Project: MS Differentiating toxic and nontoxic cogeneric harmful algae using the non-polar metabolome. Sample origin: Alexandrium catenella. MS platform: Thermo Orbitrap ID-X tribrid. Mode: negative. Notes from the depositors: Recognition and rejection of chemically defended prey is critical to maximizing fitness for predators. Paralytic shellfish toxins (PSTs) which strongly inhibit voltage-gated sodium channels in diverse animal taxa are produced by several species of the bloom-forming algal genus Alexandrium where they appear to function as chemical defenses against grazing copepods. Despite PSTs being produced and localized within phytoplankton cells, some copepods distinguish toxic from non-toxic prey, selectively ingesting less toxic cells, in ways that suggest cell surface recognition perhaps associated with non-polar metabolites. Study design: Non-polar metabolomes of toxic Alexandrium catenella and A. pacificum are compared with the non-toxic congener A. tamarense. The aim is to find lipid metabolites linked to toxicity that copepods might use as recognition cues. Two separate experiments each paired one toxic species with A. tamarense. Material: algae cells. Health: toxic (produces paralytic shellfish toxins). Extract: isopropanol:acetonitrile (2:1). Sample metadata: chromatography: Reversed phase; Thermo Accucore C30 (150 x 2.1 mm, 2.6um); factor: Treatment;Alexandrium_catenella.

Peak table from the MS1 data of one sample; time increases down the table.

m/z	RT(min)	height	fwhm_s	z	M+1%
1003.465	6.18	1.1e5	4	-	-
1060.628	6.18	1.0e5	12	-	-
1021.804	6.18	1.0e5	4	-	-
1963.153	6.19	4.0e5	5	1	84
1028.561	6.19	3.6e5	4	1	78
1576.132	6.19	3.1e5	6	1	149
1161.562	6.19	2.2e5	6	1	71
1418.748	6.19	2.0e5	6	-	-
1100.555	6.19	1.4e5	4	-	-
697.879	6.19	1.3e5	4	-	-
1208.587	6.19	1.2e5	6	-	-
925.681	6.20	3.8e5	8	1	81
173.435	6.20	3.0e5	4	-	-
1085.536	6.20	2.2e5	4	1	60
1953.150	6.20	2.2e5	4	-	-
1108.588	6.20	2.0e5	6	-	-
1143.571	6.20	1.7e5	6	-	-
1242.798	6.20	1.4e5	9	-	-
1193.568	6.20	1.2e5	4	-	-
1069.531	6.20	1.2e5	5	-	-
1215.535	6.20	1.0e5	4	-	-
1093.667	6.20	1.0e5	3	-	-
1147.547	6.21	3.0e5	6	-	-
1097.731	6.21	2.6e5	6	1	60
1123.554	6.21	2.3e5	6	1	88
1265.672	6.21	2.1e5	5	1	69
1015.691	6.21	1.2e5	8	-	-
1112.568	6.21	1.1e5	6	-	-
1055.561	6.22	2.2e5	6	1	81
1099.551	6.22	1.9e5	4	-	-
1259.749	6.22	1.7e5	7	1	75
1901.263	6.22	1.4e5	4	-	-
401.005	6.22	1.2e5	6	-	-
1982.298	6.22	1.2e5	2	-	-
1143.541	6.22	1.1e5	4	-	-
745.030	6.22	9.8e4	8	-	-
933.683	6.23	5.5e5	6	1	78
1848.082	6.23	3.2e5	3	1	129
173.436	6.23	2.0e5	6	-	-
1904.094	6.23	1.1e5	2	-	-
1011.715	6.24	2.6e5	4	1	74
723.535	6.24	2.6e5	4	1	62
677.545	6.24	2.5e5	3	1	49
1050.685	6.24	1.1e5	6	-	-
884.509	6.24	1.0e5	4	-	-
935.518	6.24	4.8e5	6	1	66
1266.793	6.24	4.4e5	5	1	85
1082.714	6.24	2.4e5	3	1	55
949.496	6.24	1.7e5	3	1	67
1302.793	6.24	1.6e5	2	1	54
803.589	6.24	1.6e5	5	-	-
1022.691	6.24	1.2e5	5	-	-
268.986	6.24	1.2e5	18	-	-
1322.330	6.25	3.8e5	3	1	102
1321.329	6.25	2.7e5	3	-	-
1192.743	6.25	2.1e5	6	1	37
505.011	6.25	1.4e5	7	-	-
593.082	6.25	1.2e5	9	-	-
435.007	6.25	1.2e5	78	-	-
561.036	6.25	1.0e5	13	-	-
1115.670	6.27	2.6e5	5	1	64
598.541	6.27	2.2e5	4	-	-
652.599	6.27	1.3e5	3	-	-
337.029	6.27	1.1e5	24	-	-
695.547	6.27	1.0e5	4	-	-
996.676	6.28	3.8e5	4	1	51
692.340	6.28	3.1e5	4	1	22
355.019	6.28	1.7e5	11	-	-
194.989	6.28	1.0e5	8	-	-
918.660	6.28	9.4e4	6	1	46
1956.066	6.29	2.2e5	8	-	-
923.720	6.29	1.1e5	4	1	52
829.605	6.30	3.4e5	6	1	48
345.104	6.30	1.7e5	10	-	-
1929.982	6.31	3.7e5	3	1	152
1101.468	6.32	3.3e5	4	1	81
1021.666	6.32	2.4e5	4	1	78
825.531	6.32	2.2e5	6	-	-
1945.976	6.32	1.6e5	3	1	172
1656.030	6.32	1.5e5	2	1	88
1104.468	6.32	1.5e5	3	-	-
433.012	6.32	1.2e5	27	-	-
827.514	6.32	1.1e5	4	-	-
1071.473	6.33	2.8e5	4	1	67
992.487	6.33	2.2e5	5	1	46
977.462	6.33	2.0e5	4	1	61
757.543	6.34	4.3e5	5	1	43
993.704	6.34	2.3e5	7	1	65
971.666	6.34	1.1e5	3	-	-
403.001	6.34	1.1e5	23	-	-
218.989	6.34	1.0e5	11	-	-
947.655	6.34	9.7e4	21	-	-
1569.039	6.35	4.1e5	4	1	84
756.547	6.35	1.6e5	4	-	-
180.989	6.35	1.2e5	39	-	-
358.994	6.36	1.3e5	10	-	-
826.535	6.36	1.1e5	6	-	-
1037.731	6.36	1.1e5	6	-	-
1481.894	6.36	2.3e5	4	1	113
689.536	6.36	9.5e4	6	-	-
1147.746	6.37	2.5e5	4	1	61
1955.066	6.37	2.3e5	9	-	-
1957.067	6.37	1.9e5	8	1	65
1033.437	6.38	2.6e5	7	-	-
1954.062	6.38	1.2e5	3	-	-
1095.773	6.38	1.0e5	6	-	-
851.641	6.38	1.0e5	5	1	65
1031.439	6.39	2.4e5	6	1	92
1161.563	6.39	1.3e5	4	-	-
1259.749	6.40	1.3e5	4	1	93
1111.566	6.40	1.1e5	3	1	76
1114.815	6.41	3.6e5	4	1	67
1028.561	6.41	3.1e5	4	1	63
1147.547	6.41	2.5e5	4	1	66
1034.441	6.41	2.2e5	5	-	-
1143.572	6.41	1.6e5	3	1	88
1954.150	6.41	1.0e5	3	-	-
1915.232	6.41	9.5e4	3	-	-
1175.745	6.42	4.1e5	4	1	52
1071.715	6.42	2.5e5	7	1	84
1019.650	6.42	1.4e5	2	-	-
1162.566	6.42	1.3e5	3	-	-
547.022	6.42	1.1e5	11	-	-
993.635	6.42	9.5e4	3	1	64
1801.228	6.43	1.1e5	3	1	91
877.657	6.43	1.0e5	3	1	60
833.652	6.44	5.7e5	5	1	62
724.503	6.44	2.7e5	3	-	-
1550.018	6.44	2.5e5	4	1	103
815.626	6.44	2.4e5	4	-	-
1361.963	6.44	2.1e5	4	1	114
911.684	6.44	1.5e5	5	1	72
1056.564	6.44	1.2e5	4	-	-
230.987	6.44	9.9e4	19	-	-
1085.536	6.44	9.6e4	5	1	89
719.532	6.45	3.9e5	4	-	-
1826.239	6.45	1.7e5	2	1	98
1578.079	6.45	1.4e5	2	-	-
1017.581	6.45	1.2e5	4	-	-
1666.961	6.45	1.1e5	17	-	-
170.833	6.45	1.0e5	7	-	-
1606.096	6.46	2.6e5	2	1	100
1210.005	6.46	2.5e5	2	-	-
1143.700	6.46	1.4e5	4	1	79
1035.673	6.46	1.3e5	8	1	62
194.989	6.46	1.3e5	7	-	-
473.005	6.46	1.2e5	38	-	-
1055.561	6.46	1.0e5	6	-	-
579.027	6.46	9.9e4	61	-	-
294.179	6.46	9.5e4	9	-	-
656.515	6.47	5.9e5	4	-	-
927.469	6.47	4.4e5	3	1	67
1236.021	6.47	4.1e5	3	1	84
975.683	6.47	4.0e5	4	1	73
1455.913	6.47	2.6e5	3	1	92
1044.600	6.47	1.7e5	4	1	68
1025.586	6.47	1.5e5	8	1	79
1407.879	6.47	1.3e5	3	1	98
1166.794	6.47	1.3e5	4	-	-
593.082	6.47	1.2e5	9	-	-
1012.718	6.47	1.1e5	7	-	-
1149.546	6.47	1.0e5	6	1	74
189.008	6.47	1.0e5	10	-	-
747.723	6.47	9.9e4	6	-	-
248.961	6.47	4.1e5	3	-	-
174.956	6.47	2.5e5	6	-	-
629.491	6.47	2.1e5	3	-	-
750.519	6.47	1.9e5	3	-	-
173.435	6.47	1.7e5	4	-	-
667.509	6.47	1.5e5	4	-	-
601.029	6.47	1.2e5	20	-	-
1041.581	6.47	1.1e5	3	-	-
969.524	6.47	1.0e5	9	-	-
1262.036	6.48	6.0e5	3	1	89
1288.036	6.48	4.2e5	3	1	85
293.176	6.48	4.2e5	8	-	-
543.504	6.48	4.0e5	3	1	30
947.662	6.48	2.9e5	6	1	61
719.583	6.48	2.1e5	3	1	55
941.673	6.48	1.5e5	6	-	-
1045.721	6.48	1.4e5	6	1	56
939.694	6.48	1.4e5	4	1	79
1115.703	6.48	1.3e5	3	1	69
440.998	6.48	1.3e5	12	-	-
368.999	6.48	1.2e5	33	-	-
533.006	6.48	9.6e4	25	-	-
973.679	6.49	5.5e5	6	1	65
1001.506	6.49	5.4e5	4	1	72
765.568	6.49	4.1e5	3	1	63
967.689	6.49	3.8e5	6	1	58
1062.065	6.49	3.6e5	3	1	77
755.539	6.49	2.0e5	3	-	-
1028.605	6.49	1.8e5	6	1	77
1234.044	6.49	1.8e5	3	1	87
1261.040	6.49	1.7e5	3	-	-
943.688	6.49	1.5e5	8	1	71
875.677	6.49	1.4e5	4	1	65
1037.730	6.49	1.4e5	6	1	82
1027.710	6.49	1.3e5	6	-	-
1148.054	6.49	1.2e5	2	-	-
